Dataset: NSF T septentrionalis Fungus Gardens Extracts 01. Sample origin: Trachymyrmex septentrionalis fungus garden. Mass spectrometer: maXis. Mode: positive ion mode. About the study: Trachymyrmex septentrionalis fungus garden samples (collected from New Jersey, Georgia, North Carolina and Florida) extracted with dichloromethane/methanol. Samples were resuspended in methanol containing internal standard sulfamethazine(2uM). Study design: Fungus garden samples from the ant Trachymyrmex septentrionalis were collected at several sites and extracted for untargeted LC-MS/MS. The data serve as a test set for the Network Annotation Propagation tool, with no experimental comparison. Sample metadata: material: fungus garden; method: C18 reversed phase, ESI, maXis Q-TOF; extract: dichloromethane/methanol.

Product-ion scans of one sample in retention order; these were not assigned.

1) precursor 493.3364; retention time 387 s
MZ: 313.276 i: 100
MZ: 197.077 i: 27
MZ: 433.258 i: 20
MZ: 445.344 i: 18
MZ: 420.186 i: 15
MZ: 190.161 i: 14
MZ: 384.298 i: 14
MZ: 189.128 i: 14
MZ: 269.102 i: 14
MZ: 386.267 i: 14

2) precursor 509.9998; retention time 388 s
MZ: 507.314 i: 100
MZ: 424.474 i: 73
MZ: 184.071 i: 64
MZ: 313.274 i: 63
MZ: 450.262 i: 55
MZ: 263.236 i: 54
MZ: 369.194 i: 52
MZ: 347.171 i: 51
MZ: 278.228 i: 47
MZ: 410.271 i: 44

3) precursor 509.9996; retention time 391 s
MZ: 197.134 i: 100
MZ: 313.275 i: 92
MZ: 442.490 i: 90
MZ: 507.311 i: 89
MZ: 508.321 i: 88
MZ: 271.165 i: 77
MZ: 268.075 i: 73
MZ: 217.165 i: 69
MZ: 451.499 i: 65
MZ: 209.116 i: 63

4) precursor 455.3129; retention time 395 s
MZ: 455.309 i: 100
MZ: 255.211 i: 16
MZ: 205.160 i: 14
MZ: 337.271 i: 14
MZ: 189.166 i: 13
MZ: 215.174 i: 13
MZ: 187.154 i: 12
MZ: 421.317 i: 11
MZ: 201.163 i: 11
MZ: 269.147 i: 11

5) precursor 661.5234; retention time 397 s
MZ: 279.231 i: 100
MZ: 659.425 i: 54
MZ: 261.222 i: 36
MZ: 280.233 i: 33
MZ: 658.420 i: 26
MZ: 365.150 i: 18
MZ: 297.207 i: 16
MZ: 309.295 i: 16
MZ: 607.350 i: 15
MZ: 207.211 i: 15

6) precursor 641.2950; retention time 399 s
MZ: 641.295 i: 100
MZ: 581.277 i: 12
MZ: 184.074 i: 6
MZ: 638.422 i: 6
MZ: 639.415 i: 5
MZ: 563.266 i: 3
MZ: 355.256 i: 3
MZ: 369.228 i: 3
MZ: 220.061 i: 3
MZ: 582.274 i: 3

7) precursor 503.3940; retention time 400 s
MZ: 500.376 i: 100
MZ: 459.249 i: 31
MZ: 339.286 i: 25
MZ: 243.207 i: 22
MZ: 279.235 i: 19
MZ: 261.219 i: 15
MZ: 195.002 i: 15
MZ: 187.151 i: 15
MZ: 460.250 i: 14
MZ: 501.385 i: 14

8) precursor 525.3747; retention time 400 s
MZ: 525.377 i: 100
MZ: 184.075 i: 18
MZ: 523.335 i: 7
MZ: 340.291 i: 3
MZ: 345.109 i: 3
MZ: 523.375 i: 3
MZ: 507.290 i: 3
MZ: 205.161 i: 2
MZ: 255.174 i: 2
MZ: 416.995 i: 2

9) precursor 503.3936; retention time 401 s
MZ: 500.383 i: 100
MZ: 261.222 i: 66
MZ: 279.228 i: 49
MZ: 500.308 i: 46
MZ: 299.197 i: 24
MZ: 485.320 i: 18
MZ: 313.195 i: 17
MZ: 399.325 i: 16
MZ: 417.350 i: 14
MZ: 215.162 i: 14

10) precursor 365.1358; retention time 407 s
MZ: 365.137 i: 100
MZ: 363.269 i: 18
MZ: 184.076 i: 15
MZ: 305.214 i: 13
MZ: 304.239 i: 12
MZ: 330.310 i: 12
MZ: 223.045 i: 12
MZ: 180.980 i: 11
MZ: 187.145 i: 11
MZ: 324.329 i: 10

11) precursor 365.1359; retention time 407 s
MZ: 365.135 i: 100
MZ: 277.068 i: 10
MZ: 227.102 i: 10
MZ: 245.072 i: 10
MZ: 238.249 i: 10
MZ: 226.252 i: 10
MZ: 326.020 i: 10
MZ: 181.017 i: 9
MZ: 321.109 i: 8
MZ: 347.310 i: 8

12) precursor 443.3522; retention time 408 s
MZ: 231.171 i: 100
MZ: 425.334 i: 89
MZ: 217.156 i: 57
MZ: 271.206 i: 56
MZ: 441.348 i: 47
MZ: 409.340 i: 43
MZ: 233.186 i: 41
MZ: 273.216 i: 41
MZ: 189.169 i: 37
MZ: 243.211 i: 36

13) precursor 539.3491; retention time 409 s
MZ: 423.361 i: 100
MZ: 441.370 i: 73
MZ: 203.177 i: 65
MZ: 537.346 i: 55
MZ: 205.158 i: 51
MZ: 424.369 i: 51
MZ: 217.196 i: 46
MZ: 187.144 i: 28
MZ: 442.378 i: 27
MZ: 425.369 i: 22

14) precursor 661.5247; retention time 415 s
MZ: 279.230 i: 100
MZ: 261.221 i: 46
MZ: 557.456 i: 12
MZ: 659.402 i: 11
MZ: 363.249 i: 11
MZ: 539.446 i: 11
MZ: 280.238 i: 10
MZ: 277.212 i: 9
MZ: 193.120 i: 8
MZ: 291.195 i: 8

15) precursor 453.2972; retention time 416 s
MZ: 453.300 i: 100
MZ: 199.147 i: 23
MZ: 437.333 i: 14
MZ: 435.327 i: 13
MZ: 178.174 i: 13
MZ: 184.072 i: 12
MZ: 286.199 i: 11
MZ: 209.140 i: 11
MZ: 360.193 i: 11
MZ: 241.185 i: 11

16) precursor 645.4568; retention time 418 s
MZ: 279.230 i: 100
MZ: 297.240 i: 31
MZ: 417.301 i: 20
MZ: 449.328 i: 16
MZ: 215.182 i: 16
MZ: 435.337 i: 15
MZ: 215.216 i: 15
MZ: 385.312 i: 14
MZ: 403.319 i: 14
MZ: 235.106 i: 14

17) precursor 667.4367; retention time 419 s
MZ: 667.439 i: 100
MZ: 665.418 i: 15
MZ: 582.243 i: 9
MZ: 451.488 i: 6
MZ: 647.343 i: 5
MZ: 367.236 i: 5
MZ: 664.417 i: 5
MZ: 281.177 i: 5
MZ: 167.081 i: 4
MZ: 470.201 i: 4

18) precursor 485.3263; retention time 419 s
MZ: 485.327 i: 100
MZ: 228.114 i: 18
MZ: 268.180 i: 15
MZ: 205.084 i: 13
MZ: 187.140 i: 13
MZ: 465.311 i: 13
MZ: 201.172 i: 12
MZ: 339.152 i: 12
MZ: 466.240 i: 12
MZ: 277.194 i: 12

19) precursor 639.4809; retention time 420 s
MZ: 639.481 i: 100
MZ: 369.259 i: 22
MZ: 637.432 i: 11
MZ: 370.257 i: 6
MZ: 577.291 i: 5
MZ: 209.128 i: 4
MZ: 556.710 i: 4
MZ: 544.229 i: 4
MZ: 215.182 i: 3
MZ: 581.277 i: 3

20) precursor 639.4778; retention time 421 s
MZ: 639.477 i: 100
MZ: 637.454 i: 60
MZ: 369.258 i: 30
MZ: 637.383 i: 15
MZ: 580.229 i: 12
MZ: 636.390 i: 11
MZ: 456.362 i: 10
MZ: 233.035 i: 10
MZ: 451.280 i: 10
MZ: 368.054 i: 10

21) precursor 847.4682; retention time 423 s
MZ: 808.001 i: 100
MZ: 847.467 i: 71
MZ: 809.012 i: 11
MZ: 845.499 i: 10
MZ: 184.075 i: 8
MZ: 845.556 i: 4
MZ: 591.225 i: 4

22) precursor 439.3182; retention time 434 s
MZ: 187.148 i: 100
MZ: 439.315 i: 80
MZ: 201.168 i: 39
MZ: 205.159 i: 38
MZ: 269.181 i: 37
MZ: 342.134 i: 33
MZ: 294.217 i: 31
MZ: 247.204 i: 28
MZ: 184.072 i: 26
MZ: 203.185 i: 26

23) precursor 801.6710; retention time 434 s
MZ: 385.342 i: 100
MZ: 386.344 i: 23
MZ: 311.308 i: 19
MZ: 353.314 i: 7
MZ: 451.288 i: 6
MZ: 184.070 i: 6
MZ: 310.302 i: 5
MZ: 260.196 i: 5
MZ: 284.122 i: 4
MZ: 349.227 i: 4

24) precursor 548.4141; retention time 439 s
MZ: 279.228 i: 100
MZ: 431.317 i: 59
MZ: 243.207 i: 39
MZ: 184.072 i: 38
MZ: 545.363 i: 28
MZ: 447.275 i: 18
MZ: 332.302 i: 18
MZ: 217.079 i: 17
MZ: 312.336 i: 17
MZ: 409.187 i: 17

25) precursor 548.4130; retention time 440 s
MZ: 545.366 i: 100
MZ: 184.074 i: 83
MZ: 431.312 i: 75
MZ: 231.212 i: 63
MZ: 267.174 i: 61
MZ: 279.232 i: 58
MZ: 336.163 i: 58
MZ: 441.205 i: 58
MZ: 513.258 i: 58
MZ: 348.259 i: 56

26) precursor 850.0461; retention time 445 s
MZ: 808.002 i: 100
MZ: 809.005 i: 13
MZ: 184.074 i: 10
MZ: 391.109 i: 9

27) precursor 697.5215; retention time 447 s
MZ: 697.520 i: 100
MZ: 184.075 i: 14
MZ: 695.496 i: 12
MZ: 614.323 i: 6
MZ: 695.424 i: 3
MZ: 663.447 i: 3
MZ: 694.478 i: 3
MZ: 641.383 i: 2
MZ: 658.429 i: 2
MZ: 259.139 i: 2

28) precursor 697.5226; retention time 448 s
MZ: 697.521 i: 100
MZ: 184.072 i: 11
MZ: 695.454 i: 9
MZ: 695.511 i: 7
MZ: 694.504 i: 4
MZ: 329.206 i: 3
MZ: 643.180 i: 3
MZ: 694.453 i: 3
MZ: 282.206 i: 3
MZ: 213.121 i: 2

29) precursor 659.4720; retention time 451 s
MZ: 279.236 i: 100
MZ: 376.242 i: 76
MZ: 280.235 i: 74
MZ: 297.245 i: 64
MZ: 377.252 i: 52
MZ: 431.307 i: 46
MZ: 417.317 i: 45
MZ: 279.195 i: 33
MZ: 573.410 i: 33
MZ: 414.114 i: 33

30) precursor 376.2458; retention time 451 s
MZ: 376.242 i: 100
MZ: 264.124 i: 44
MZ: 316.230 i: 19
MZ: 184.070 i: 10
MZ: 324.194 i: 9
MZ: 317.231 i: 9
MZ: 287.065 i: 8
MZ: 291.208 i: 8
MZ: 333.184 i: 8
MZ: 182.113 i: 8

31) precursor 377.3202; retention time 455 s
MZ: 377.324 i: 100
MZ: 197.130 i: 28
MZ: 237.162 i: 25
MZ: 251.184 i: 23
MZ: 253.197 i: 22
MZ: 202.021 i: 16
MZ: 211.153 i: 15
MZ: 199.147 i: 15
MZ: 254.198 i: 13
MZ: 291.216 i: 11

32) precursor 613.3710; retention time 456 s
MZ: 613.367 i: 100
MZ: 433.311 i: 11
MZ: 611.255 i: 9
MZ: 611.416 i: 9
MZ: 192.072 i: 9
MZ: 223.202 i: 9
MZ: 535.232 i: 8
MZ: 359.152 i: 8
MZ: 391.273 i: 8
MZ: 274.114 i: 7

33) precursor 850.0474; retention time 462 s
MZ: 807.999 i: 100
MZ: 184.074 i: 92
MZ: 809.002 i: 21
MZ: 507.273 i: 10
MZ: 185.074 i: 9
MZ: 728.489 i: 5
MZ: 847.583 i: 5

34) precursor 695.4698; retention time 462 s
MZ: 695.468 i: 100
MZ: 184.072 i: 7
MZ: 693.446 i: 5
MZ: 383.218 i: 2
MZ: 355.286 i: 2
MZ: 663.482 i: 1
MZ: 317.212 i: 1
MZ: 589.437 i: 1
MZ: 185.079 i: 1
MZ: 337.207 i: 1

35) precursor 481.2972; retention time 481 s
MZ: 383.330 i: 100
MZ: 384.332 i: 40
MZ: 355.227 i: 12
MZ: 479.314 i: 9
MZ: 481.290 i: 7
MZ: 313.224 i: 4

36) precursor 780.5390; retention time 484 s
MZ: 467.372 i: 100
MZ: 630.414 i: 64
MZ: 468.378 i: 60
MZ: 184.075 i: 58
MZ: 589.484 i: 52
MZ: 694.000 i: 31
MZ: 780.545 i: 27
MZ: 631.409 i: 20
MZ: 521.421 i: 19
MZ: 318.142 i: 18

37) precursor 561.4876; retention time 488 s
MZ: 245.227 i: 100
MZ: 561.491 i: 62
MZ: 263.233 i: 55
MZ: 543.476 i: 36
MZ: 189.163 i: 20
MZ: 459.377 i: 20
MZ: 450.307 i: 19
MZ: 431.308 i: 19
MZ: 238.223 i: 17
MZ: 405.299 i: 16

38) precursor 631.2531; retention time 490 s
MZ: 537.226 i: 100
MZ: 581.214 i: 33
MZ: 538.223 i: 32
MZ: 511.237 i: 18
MZ: 555.242 i: 17
MZ: 587.268 i: 13
MZ: 539.221 i: 11
MZ: 588.260 i: 9
MZ: 582.221 i: 9
MZ: 615.244 i: 9

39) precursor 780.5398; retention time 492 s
MZ: 184.073 i: 100
MZ: 467.371 i: 96
MZ: 589.483 i: 37
MZ: 693.991 i: 34
MZ: 777.542 i: 19
MZ: 778.490 i: 16
MZ: 468.368 i: 15
MZ: 313.275 i: 14
MZ: 721.478 i: 13
MZ: 467.328 i: 12

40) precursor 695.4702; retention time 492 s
MZ: 695.471 i: 100
MZ: 693.459 i: 9
MZ: 665.458 i: 6
MZ: 666.459 i: 3
MZ: 184.075 i: 2
MZ: 663.453 i: 2
MZ: 349.242 i: 1
MZ: 335.221 i: 1
MZ: 692.484 i: 1
MZ: 313.272 i: 1

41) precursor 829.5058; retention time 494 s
MZ: 829.505 i: 100
MZ: 184.071 i: 49
MZ: 825.972 i: 13
MZ: 827.965 i: 9
MZ: 827.624 i: 8
MZ: 185.074 i: 5
MZ: 184.102 i: 5
MZ: 827.493 i: 4
MZ: 519.283 i: 4
MZ: 187.150 i: 4

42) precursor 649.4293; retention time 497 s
MZ: 649.434 i: 100
MZ: 635.283 i: 19
MZ: 647.468 i: 16
MZ: 227.106 i: 14
MZ: 633.280 i: 11
MZ: 624.269 i: 11
MZ: 566.258 i: 11
MZ: 647.417 i: 11
MZ: 617.451 i: 9
MZ: 334.994 i: 9

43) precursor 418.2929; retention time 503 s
MZ: 418.292 i: 100
MZ: 306.166 i: 18
MZ: 201.161 i: 10
MZ: 308.134 i: 9
MZ: 189.166 i: 9
MZ: 194.105 i: 9
MZ: 374.302 i: 9
MZ: 241.191 i: 8
MZ: 191.176 i: 8
MZ: 297.190 i: 7

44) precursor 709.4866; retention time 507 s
MZ: 709.484 i: 100
MZ: 679.481 i: 11
MZ: 707.493 i: 11
MZ: 680.481 i: 8
MZ: 675.441 i: 5
MZ: 184.075 i: 4
MZ: 707.428 i: 4
MZ: 566.557 i: 4
MZ: 297.239 i: 3
MZ: 280.229 i: 3

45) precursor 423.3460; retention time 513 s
MZ: 177.089 i: 100
MZ: 383.339 i: 54
MZ: 407.348 i: 47
MZ: 199.151 i: 44
MZ: 189.166 i: 43
MZ: 191.180 i: 41
MZ: 257.227 i: 38
MZ: 179.110 i: 37
MZ: 259.206 i: 35
MZ: 313.251 i: 35

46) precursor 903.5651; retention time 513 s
MZ: 903.562 i: 100
MZ: 575.265 i: 71
MZ: 661.301 i: 67
MZ: 463.338 i: 66
MZ: 662.300 i: 65
MZ: 607.255 i: 48
MZ: 576.264 i: 39
MZ: 625.265 i: 38
MZ: 608.261 i: 35
MZ: 885.551 i: 34

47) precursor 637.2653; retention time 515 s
MZ: 550.259 i: 100
MZ: 637.265 i: 41
MZ: 491.212 i: 37
MZ: 551.260 i: 32
MZ: 635.289 i: 28
MZ: 577.238 i: 24
MZ: 635.411 i: 17
MZ: 552.267 i: 15
MZ: 595.298 i: 15
MZ: 492.213 i: 15

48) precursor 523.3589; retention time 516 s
MZ: 523.358 i: 100
MZ: 521.337 i: 29
MZ: 184.075 i: 12
MZ: 377.299 i: 10
MZ: 520.342 i: 8
MZ: 195.067 i: 8
MZ: 187.136 i: 7
MZ: 520.518 i: 7
MZ: 313.271 i: 7
MZ: 264.127 i: 7

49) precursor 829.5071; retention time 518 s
MZ: 483.382 i: 100
MZ: 184.074 i: 74
MZ: 484.382 i: 42
MZ: 367.318 i: 39
MZ: 743.431 i: 35
MZ: 783.468 i: 30
MZ: 519.288 i: 30
MZ: 829.505 i: 29
MZ: 811.490 i: 22
MZ: 701.417 i: 19

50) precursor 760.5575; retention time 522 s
MZ: 184.073 i: 100
MZ: 598.489 i: 39
MZ: 272.257 i: 32
MZ: 597.487 i: 24
MZ: 290.247 i: 19
MZ: 599.487 i: 17
MZ: 308.257 i: 15
MZ: 278.246 i: 15
MZ: 274.250 i: 14
MZ: 436.341 i: 13

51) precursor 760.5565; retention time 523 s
MZ: 184.073 i: 100
MZ: 598.490 i: 40
MZ: 597.492 i: 31
MZ: 272.257 i: 19
MZ: 274.254 i: 15
MZ: 308.260 i: 12
MZ: 275.233 i: 12
MZ: 185.075 i: 11
MZ: 599.490 i: 10
MZ: 290.249 i: 10

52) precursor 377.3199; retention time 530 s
MZ: 377.318 i: 100
MZ: 171.114 i: 23
MZ: 297.085 i: 14
MZ: 253.191 i: 12
MZ: 307.236 i: 11
MZ: 183.119 i: 11
MZ: 251.187 i: 10
MZ: 255.079 i: 10
MZ: 181.100 i: 9
MZ: 184.119 i: 8

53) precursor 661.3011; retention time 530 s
MZ: 575.266 i: 100
MZ: 515.246 i: 91
MZ: 459.222 i: 27
MZ: 516.247 i: 25
MZ: 576.272 i: 25
MZ: 601.288 i: 22
MZ: 661.306 i: 20
MZ: 547.279 i: 19
MZ: 473.230 i: 19
MZ: 474.240 i: 17

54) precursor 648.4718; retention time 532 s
MZ: 646.431 i: 100
MZ: 645.451 i: 59
MZ: 568.426 i: 54
MZ: 368.273 i: 39
MZ: 591.407 i: 36
MZ: 181.078 i: 34
MZ: 590.390 i: 33
MZ: 529.400 i: 32
MZ: 627.539 i: 32
MZ: 589.281 i: 30

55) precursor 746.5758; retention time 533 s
MZ: 548.508 i: 100
MZ: 566.511 i: 89
MZ: 272.257 i: 87
MZ: 276.268 i: 82
MZ: 294.278 i: 74
MZ: 184.072 i: 51
MZ: 205.194 i: 50
MZ: 282.280 i: 45
MZ: 295.279 i: 42
MZ: 549.510 i: 37

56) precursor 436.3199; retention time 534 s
MZ: 436.320 i: 100
MZ: 418.317 i: 6
MZ: 324.193 i: 6
MZ: 421.319 i: 6
MZ: 261.184 i: 5
MZ: 295.171 i: 5
MZ: 292.236 i: 5
MZ: 283.238 i: 5
MZ: 239.147 i: 5
MZ: 259.238 i: 4

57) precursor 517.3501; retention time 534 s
MZ: 517.349 i: 100
MZ: 485.327 i: 49
MZ: 486.326 i: 16
MZ: 515.366 i: 9
MZ: 361.125 i: 8
MZ: 487.343 i: 7
MZ: 483.326 i: 6
MZ: 200.149 i: 6
MZ: 445.327 i: 5
MZ: 345.112 i: 5

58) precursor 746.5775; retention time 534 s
MZ: 272.258 i: 100
MZ: 573.488 i: 71
MZ: 276.272 i: 66
MZ: 454.368 i: 65
MZ: 184.075 i: 55
MZ: 294.280 i: 53
MZ: 686.454 i: 51
MZ: 277.254 i: 50
MZ: 530.491 i: 45
MZ: 566.510 i: 45

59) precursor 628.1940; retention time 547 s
MZ: 355.071 i: 100
MZ: 299.062 i: 71
MZ: 356.070 i: 46
MZ: 223.063 i: 46
MZ: 285.008 i: 46
MZ: 359.031 i: 31
MZ: 281.050 i: 17
MZ: 463.302 i: 17
MZ: 357.072 i: 17
MZ: 266.996 i: 15

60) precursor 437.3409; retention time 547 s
MZ: 437.337 i: 100
MZ: 419.334 i: 19
MZ: 211.149 i: 14
MZ: 215.178 i: 13
MZ: 377.311 i: 13
MZ: 259.211 i: 12
MZ: 401.327 i: 12
MZ: 187.158 i: 11
MZ: 197.134 i: 11
MZ: 202.182 i: 11

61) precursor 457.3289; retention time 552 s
MZ: 457.331 i: 100
MZ: 221.155 i: 13
MZ: 219.204 i: 12
MZ: 455.318 i: 12
MZ: 403.329 i: 10
MZ: 194.102 i: 9
MZ: 205.179 i: 8
MZ: 321.228 i: 7
MZ: 424.363 i: 7
MZ: 442.381 i: 7

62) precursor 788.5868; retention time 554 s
MZ: 184.074 i: 100
MZ: 300.290 i: 100
MZ: 290.245 i: 64
MZ: 257.225 i: 58
MZ: 275.237 i: 53
MZ: 308.259 i: 53
MZ: 274.253 i: 42
MZ: 574.520 i: 38
MZ: 273.221 i: 36
MZ: 278.248 i: 35

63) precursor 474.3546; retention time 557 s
MZ: 474.352 i: 100
MZ: 362.225 i: 38
MZ: 363.231 i: 21
MZ: 250.103 i: 17
MZ: 471.340 i: 13
MZ: 189.127 i: 8
MZ: 187.115 i: 7
MZ: 275.276 i: 7
MZ: 403.275 i: 6
MZ: 425.341 i: 6

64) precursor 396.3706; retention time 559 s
MZ: 199.148 i: 100
MZ: 241.194 i: 76
MZ: 201.159 i: 63
MZ: 213.165 i: 60
MZ: 171.115 i: 50
MZ: 185.132 i: 41
MZ: 173.135 i: 37
MZ: 233.228 i: 36
MZ: 353.328 i: 36
MZ: 255.215 i: 35

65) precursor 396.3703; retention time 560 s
MZ: 213.162 i: 100
MZ: 327.307 i: 98
MZ: 228.183 i: 92
MZ: 287.278 i: 92
MZ: 199.147 i: 88
MZ: 284.246 i: 83
MZ: 185.141 i: 76
MZ: 396.368 i: 70
MZ: 228.160 i: 68
MZ: 224.158 i: 67

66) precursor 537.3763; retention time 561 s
MZ: 537.378 i: 100
MZ: 225.110 i: 29
MZ: 281.137 i: 17
MZ: 459.349 i: 15
MZ: 453.348 i: 9
MZ: 226.110 i: 8
MZ: 469.324 i: 8
MZ: 535.343 i: 8
MZ: 535.393 i: 8
MZ: 229.124 i: 7

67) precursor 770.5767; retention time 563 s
MZ: 184.075 i: 100
MZ: 290.246 i: 85
MZ: 273.223 i: 41
MZ: 590.516 i: 29
MZ: 420.347 i: 25
MZ: 291.242 i: 23
MZ: 438.358 i: 22
MZ: 308.262 i: 21
MZ: 282.276 i: 20
MZ: 573.507 i: 20

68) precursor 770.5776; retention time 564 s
MZ: 184.072 i: 100
MZ: 453.326 i: 36
MZ: 290.245 i: 32
MZ: 300.290 i: 29
MZ: 572.500 i: 23
MZ: 420.347 i: 20
MZ: 273.219 i: 18
MZ: 597.476 i: 16
MZ: 272.245 i: 15
MZ: 413.367 i: 14

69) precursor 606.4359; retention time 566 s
MZ: 276.158 i: 100
MZ: 258.147 i: 75
MZ: 235.132 i: 62
MZ: 217.125 i: 54
MZ: 336.179 i: 47
MZ: 322.164 i: 42
MZ: 434.288 i: 41
MZ: 606.429 i: 25
MZ: 304.151 i: 20
MZ: 323.169 i: 16

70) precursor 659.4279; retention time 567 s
MZ: 331.091 i: 100
MZ: 313.086 i: 45
MZ: 381.127 i: 43
MZ: 657.449 i: 38
MZ: 547.337 i: 29
MZ: 383.139 i: 25
MZ: 363.119 i: 24
MZ: 285.088 i: 23
MZ: 382.128 i: 23
MZ: 339.117 i: 22

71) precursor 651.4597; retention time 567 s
MZ: 651.459 i: 100
MZ: 649.450 i: 15
MZ: 317.212 i: 9
MZ: 648.410 i: 8
MZ: 494.352 i: 7
MZ: 591.555 i: 7
MZ: 588.406 i: 6
MZ: 380.207 i: 6
MZ: 271.233 i: 5
MZ: 611.469 i: 5

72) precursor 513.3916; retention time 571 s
MZ: 513.395 i: 100
MZ: 293.323 i: 8
MZ: 287.158 i: 8
MZ: 455.352 i: 8
MZ: 479.340 i: 7
MZ: 197.043 i: 6
MZ: 511.382 i: 6
MZ: 189.162 i: 5
MZ: 510.390 i: 5
MZ: 484.337 i: 5

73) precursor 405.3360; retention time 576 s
MZ: 405.339 i: 100
MZ: 237.155 i: 30
MZ: 349.274 i: 29
MZ: 402.408 i: 18
MZ: 192.102 i: 18
MZ: 217.019 i: 15
MZ: 321.249 i: 15
MZ: 207.126 i: 14
MZ: 193.129 i: 14
MZ: 245.126 i: 13

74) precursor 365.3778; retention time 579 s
MZ: 284.298 i: 100
MZ: 285.301 i: 28
MZ: 348.262 i: 9
MZ: 363.294 i: 9
MZ: 168.873 i: 7
MZ: 257.098 i: 6
MZ: 363.331 i: 5
MZ: 305.285 i: 5

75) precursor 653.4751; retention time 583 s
MZ: 653.475 i: 100
MZ: 317.208 i: 13
MZ: 300.290 i: 7
MZ: 651.468 i: 7
MZ: 282.281 i: 7
MZ: 337.272 i: 5
MZ: 250.141 i: 5
MZ: 374.232 i: 4
MZ: 223.111 i: 4
MZ: 638.616 i: 4

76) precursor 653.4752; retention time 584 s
MZ: 653.475 i: 100
MZ: 651.466 i: 20
MZ: 317.208 i: 15
MZ: 373.229 i: 9
MZ: 650.452 i: 7
MZ: 638.598 i: 7
MZ: 282.275 i: 6
MZ: 305.179 i: 4
MZ: 300.284 i: 4
MZ: 608.619 i: 3

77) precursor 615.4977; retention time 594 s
MZ: 615.502 i: 100
MZ: 541.453 i: 20
MZ: 229.114 i: 19
MZ: 335.257 i: 17
MZ: 598.491 i: 16
MZ: 597.497 i: 15
MZ: 558.310 i: 14
MZ: 218.162 i: 13
MZ: 613.475 i: 12
MZ: 259.198 i: 12

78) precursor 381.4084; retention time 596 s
MZ: 324.361 i: 100
MZ: 352.358 i: 87
MZ: 318.315 i: 68
MZ: 258.056 i: 60
MZ: 319.319 i: 57
MZ: 320.328 i: 50
MZ: 238.219 i: 29

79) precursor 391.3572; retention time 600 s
MZ: 391.360 i: 100
MZ: 209.151 i: 49
MZ: 237.183 i: 37
MZ: 322.259 i: 34
MZ: 181.118 i: 31
MZ: 225.039 i: 25
MZ: 195.142 i: 25
MZ: 265.216 i: 25
MZ: 389.368 i: 23
MZ: 279.232 i: 20

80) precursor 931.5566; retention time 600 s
MZ: 653.261 i: 100
MZ: 565.250 i: 45
MZ: 566.247 i: 32
MZ: 654.261 i: 26
MZ: 639.276 i: 20
MZ: 593.245 i: 20
MZ: 621.229 i: 20
MZ: 931.560 i: 20
MZ: 567.253 i: 15
MZ: 657.298 i: 14

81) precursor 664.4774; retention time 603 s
MZ: 664.477 i: 100
MZ: 552.353 i: 79
MZ: 553.352 i: 37
MZ: 440.221 i: 17
MZ: 493.334 i: 11
MZ: 492.334 i: 11
MZ: 278.136 i: 10
MZ: 510.339 i: 10
MZ: 662.506 i: 10
MZ: 661.481 i: 10

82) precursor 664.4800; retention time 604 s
MZ: 664.477 i: 100
MZ: 552.355 i: 62
MZ: 662.490 i: 26
MZ: 334.201 i: 21
MZ: 440.223 i: 19
MZ: 661.502 i: 15
MZ: 492.335 i: 13
MZ: 554.359 i: 13
MZ: 508.365 i: 11
MZ: 661.476 i: 10

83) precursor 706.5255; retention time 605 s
MZ: 706.529 i: 100
MZ: 594.396 i: 64
MZ: 482.277 i: 35
MZ: 595.407 i: 26
MZ: 352.134 i: 13
MZ: 464.270 i: 13
MZ: 324.145 i: 12
MZ: 196.093 i: 11
MZ: 306.141 i: 10
MZ: 439.361 i: 10

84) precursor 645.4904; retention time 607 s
MZ: 177.087 i: 100
MZ: 378.228 i: 64
MZ: 265.176 i: 61
MZ: 309.203 i: 56
MZ: 337.234 i: 36
MZ: 193.119 i: 35
MZ: 286.141 i: 29
MZ: 469.352 i: 24
MZ: 406.224 i: 17
MZ: 470.349 i: 16

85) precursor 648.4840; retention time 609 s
MZ: 378.230 i: 100
MZ: 286.145 i: 84
MZ: 177.089 i: 55
MZ: 304.156 i: 55
MZ: 322.165 i: 48
MZ: 406.224 i: 41
MZ: 190.122 i: 29
MZ: 350.162 i: 22
MZ: 332.228 i: 21
MZ: 360.211 i: 21

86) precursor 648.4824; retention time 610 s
MZ: 286.144 i: 100
MZ: 378.227 i: 96
MZ: 322.165 i: 46
MZ: 304.151 i: 38
MZ: 406.222 i: 36
MZ: 245.117 i: 25
MZ: 360.217 i: 23
MZ: 287.145 i: 23
MZ: 190.121 i: 22
MZ: 379.228 i: 21

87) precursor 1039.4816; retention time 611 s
MZ: 871.574 i: 100
MZ: 872.580 i: 57
MZ: 873.574 i: 30
MZ: 593.275 i: 21
MZ: 594.279 i: 9
MZ: 195.136 i: 7
MZ: 533.258 i: 7
MZ: 874.571 i: 7
MZ: 533.302 i: 5
MZ: 391.277 i: 5

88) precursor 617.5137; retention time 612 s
MZ: 617.518 i: 100
MZ: 599.501 i: 38
MZ: 317.246 i: 22
MZ: 600.497 i: 21
MZ: 349.290 i: 20
MZ: 337.230 i: 20
MZ: 187.005 i: 19
MZ: 526.472 i: 19
MZ: 335.255 i: 18
MZ: 506.393 i: 17

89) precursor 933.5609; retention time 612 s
MZ: 659.272 i: 100
MZ: 917.558 i: 89
MZ: 637.223 i: 76
MZ: 916.540 i: 70
MZ: 655.206 i: 64
MZ: 593.272 i: 63
MZ: 655.276 i: 59
MZ: 913.534 i: 52
MZ: 915.522 i: 49
MZ: 650.177 i: 48

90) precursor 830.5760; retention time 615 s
MZ: 830.574 i: 100
MZ: 828.561 i: 20
MZ: 770.554 i: 13
MZ: 334.167 i: 10
MZ: 650.566 i: 8
MZ: 771.565 i: 7
MZ: 651.558 i: 7
MZ: 768.523 i: 6
MZ: 827.606 i: 6
MZ: 316.156 i: 5

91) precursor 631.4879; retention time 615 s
MZ: 631.493 i: 100
MZ: 375.250 i: 21
MZ: 629.462 i: 14
MZ: 319.223 i: 9
MZ: 338.280 i: 8
MZ: 409.343 i: 7
MZ: 261.224 i: 6
MZ: 264.996 i: 6
MZ: 590.532 i: 6
MZ: 411.364 i: 6

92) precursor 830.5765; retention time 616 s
MZ: 830.578 i: 100
MZ: 828.551 i: 31
MZ: 334.166 i: 8
MZ: 593.274 i: 7
MZ: 352.184 i: 7
MZ: 264.270 i: 6
MZ: 658.416 i: 6
MZ: 770.557 i: 6
MZ: 295.118 i: 6
MZ: 279.119 i: 5

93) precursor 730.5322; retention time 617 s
MZ: 239.092 i: 100
MZ: 730.531 i: 97
MZ: 294.133 i: 80
MZ: 391.281 i: 56
MZ: 237.078 i: 48
MZ: 728.502 i: 36
MZ: 193.090 i: 31
MZ: 477.316 i: 24
MZ: 257.107 i: 23
MZ: 295.137 i: 20

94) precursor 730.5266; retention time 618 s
MZ: 730.524 i: 100
MZ: 391.283 i: 34
MZ: 294.134 i: 25
MZ: 239.091 i: 16
MZ: 392.285 i: 14
MZ: 297.170 i: 13
MZ: 257.098 i: 12
MZ: 477.322 i: 12
MZ: 590.529 i: 10
MZ: 728.643 i: 9

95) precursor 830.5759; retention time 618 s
MZ: 830.575 i: 100
MZ: 770.559 i: 13
MZ: 352.177 i: 12
MZ: 771.563 i: 10
MZ: 828.558 i: 8
MZ: 334.161 i: 8
MZ: 335.168 i: 6
MZ: 353.176 i: 4
MZ: 718.456 i: 4
MZ: 289.163 i: 4

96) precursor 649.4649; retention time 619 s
MZ: 649.462 i: 100
MZ: 647.452 i: 49
MZ: 537.338 i: 20
MZ: 214.079 i: 9
MZ: 304.155 i: 8
MZ: 538.344 i: 8
MZ: 213.079 i: 7
MZ: 536.335 i: 7
MZ: 535.324 i: 7
MZ: 335.263 i: 5

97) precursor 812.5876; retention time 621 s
MZ: 538.377 i: 100
MZ: 426.250 i: 77
MZ: 366.228 i: 65
MZ: 752.567 i: 65
MZ: 367.232 i: 39
MZ: 254.099 i: 30
MZ: 539.375 i: 29
MZ: 469.298 i: 28
MZ: 427.245 i: 27
MZ: 394.217 i: 25

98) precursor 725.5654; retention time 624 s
MZ: 308.150 i: 100
MZ: 250.143 i: 82
MZ: 280.157 i: 48
MZ: 470.351 i: 38
MZ: 340.223 i: 36
MZ: 262.142 i: 36
MZ: 290.142 i: 34
MZ: 358.226 i: 29
MZ: 467.329 i: 28
MZ: 251.095 i: 25

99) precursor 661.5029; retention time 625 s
MZ: 661.503 i: 100
MZ: 297.206 i: 32
MZ: 279.195 i: 26
MZ: 659.508 i: 20
MZ: 369.347 i: 16
MZ: 349.230 i: 16
MZ: 495.278 i: 15
MZ: 509.422 i: 15
MZ: 391.230 i: 13
MZ: 294.218 i: 13

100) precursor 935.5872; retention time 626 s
MZ: 935.589 i: 100
MZ: 503.244 i: 73
MZ: 932.554 i: 68
MZ: 933.600 i: 36
MZ: 931.555 i: 31
MZ: 931.656 i: 25
MZ: 918.570 i: 19
MZ: 899.534 i: 18
MZ: 609.265 i: 18
MZ: 504.245 i: 16

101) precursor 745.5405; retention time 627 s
MZ: 745.542 i: 100
MZ: 742.520 i: 23
MZ: 684.518 i: 18
MZ: 743.517 i: 17
MZ: 600.503 i: 15
MZ: 632.411 i: 11
MZ: 685.521 i: 11
MZ: 633.414 i: 8
MZ: 601.512 i: 8
MZ: 572.394 i: 8

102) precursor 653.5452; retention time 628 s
MZ: 264.122 i: 100
MZ: 262.108 i: 63
MZ: 220.097 i: 29
MZ: 192.139 i: 28
MZ: 282.133 i: 26
MZ: 280.118 i: 24
MZ: 265.126 i: 20
MZ: 544.358 i: 19
MZ: 236.127 i: 14
MZ: 263.109 i: 12

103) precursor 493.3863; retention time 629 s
MZ: 381.261 i: 100
MZ: 493.383 i: 64
MZ: 382.265 i: 16
MZ: 269.138 i: 15
MZ: 459.410 i: 7
MZ: 472.430 i: 6
MZ: 223.129 i: 5
MZ: 469.991 i: 4
MZ: 331.170 i: 4

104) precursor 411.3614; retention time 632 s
MZ: 411.365 i: 100
MZ: 175.112 i: 21
MZ: 197.131 i: 21
MZ: 297.255 i: 15
MZ: 393.350 i: 15
MZ: 217.164 i: 14
MZ: 191.178 i: 11
MZ: 213.154 i: 10
MZ: 275.271 i: 10
MZ: 203.176 i: 9

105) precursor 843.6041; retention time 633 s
MZ: 843.602 i: 100
MZ: 783.589 i: 48
MZ: 217.104 i: 27
MZ: 762.610 i: 13
MZ: 784.598 i: 12
MZ: 761.619 i: 9
MZ: 339.105 i: 9
MZ: 293.098 i: 8
MZ: 563.273 i: 8
MZ: 481.351 i: 8

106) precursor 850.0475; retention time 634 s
MZ: 807.999 i: 100
MZ: 809.003 i: 20
MZ: 810.000 i: 7
MZ: 359.031 i: 6
MZ: 355.070 i: 6
MZ: 357.067 i: 5

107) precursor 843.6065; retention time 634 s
MZ: 843.605 i: 100
MZ: 217.103 i: 25
MZ: 783.583 i: 24
MZ: 785.595 i: 11
MZ: 784.589 i: 8
MZ: 761.600 i: 7
MZ: 243.212 i: 6
MZ: 337.093 i: 6
MZ: 592.397 i: 6
MZ: 218.112 i: 6

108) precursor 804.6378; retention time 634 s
MZ: 622.582 i: 100
MZ: 623.588 i: 56
MZ: 491.375 i: 39
MZ: 604.557 i: 38
MZ: 624.586 i: 32
MZ: 597.481 i: 28
MZ: 489.357 i: 24
MZ: 261.221 i: 21
MZ: 620.469 i: 20
MZ: 280.264 i: 19

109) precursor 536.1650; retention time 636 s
MZ: 299.061 i: 100
MZ: 282.053 i: 25
MZ: 300.062 i: 18
MZ: 344.974 i: 17
MZ: 415.040 i: 15
MZ: 282.278 i: 12
MZ: 326.973 i: 11
MZ: 301.057 i: 11
MZ: 281.047 i: 10
MZ: 283.038 i: 10

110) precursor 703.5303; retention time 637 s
MZ: 337.235 i: 100
MZ: 265.178 i: 87
MZ: 177.089 i: 63
MZ: 193.120 i: 23
MZ: 338.234 i: 22
MZ: 561.489 i: 18
MZ: 266.190 i: 15
MZ: 425.320 i: 13
MZ: 550.395 i: 13
MZ: 438.284 i: 12

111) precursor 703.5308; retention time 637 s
MZ: 177.088 i: 100
MZ: 337.234 i: 88
MZ: 265.177 i: 58
MZ: 703.525 i: 30
MZ: 425.321 i: 29
MZ: 561.492 i: 20
MZ: 497.384 i: 20
MZ: 338.237 i: 18
MZ: 700.590 i: 18
MZ: 209.150 i: 15

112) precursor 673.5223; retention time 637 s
MZ: 177.088 i: 100
MZ: 337.235 i: 73
MZ: 193.121 i: 38
MZ: 265.176 i: 26
MZ: 425.322 i: 21
MZ: 497.380 i: 18
MZ: 178.091 i: 12
MZ: 338.239 i: 12
MZ: 353.265 i: 8
MZ: 426.323 i: 8

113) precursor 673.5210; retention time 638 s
MZ: 177.089 i: 100
MZ: 337.232 i: 86
MZ: 193.121 i: 41
MZ: 265.176 i: 41
MZ: 497.377 i: 23
MZ: 425.320 i: 14
MZ: 194.119 i: 12
MZ: 338.239 i: 9
MZ: 178.095 i: 8
MZ: 282.279 i: 7

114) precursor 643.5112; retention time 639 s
MZ: 193.120 i: 100
MZ: 177.088 i: 96
MZ: 337.234 i: 74
MZ: 497.383 i: 40
MZ: 498.382 i: 14
MZ: 338.238 i: 14
MZ: 353.270 i: 14
MZ: 265.182 i: 10
MZ: 209.153 i: 8
MZ: 641.515 i: 8

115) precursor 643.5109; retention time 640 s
MZ: 337.234 i: 100
MZ: 193.121 i: 92
MZ: 177.088 i: 92
MZ: 497.380 i: 74
MZ: 498.382 i: 24
MZ: 338.235 i: 18
MZ: 194.123 i: 14
MZ: 355.245 i: 13
MZ: 178.087 i: 10
MZ: 641.520 i: 9

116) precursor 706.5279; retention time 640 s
MZ: 706.525 i: 100
MZ: 594.398 i: 40
MZ: 438.277 i: 19
MZ: 548.401 i: 17
MZ: 260.125 i: 12
MZ: 703.517 i: 12
MZ: 390.196 i: 11
MZ: 439.351 i: 11
MZ: 424.374 i: 11
MZ: 437.346 i: 11

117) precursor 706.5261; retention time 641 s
MZ: 706.522 i: 100
MZ: 594.405 i: 24
MZ: 411.368 i: 16
MZ: 595.400 i: 16
MZ: 437.343 i: 15
MZ: 197.128 i: 10
MZ: 562.494 i: 10
MZ: 550.417 i: 9
MZ: 252.131 i: 8
MZ: 419.293 i: 8

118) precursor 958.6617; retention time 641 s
MZ: 958.661 i: 100
MZ: 956.638 i: 21
MZ: 407.187 i: 19
MZ: 406.185 i: 16
MZ: 899.646 i: 10
MZ: 898.627 i: 9
MZ: 955.614 i: 6
MZ: 388.177 i: 5
MZ: 408.184 i: 5
MZ: 613.485 i: 5
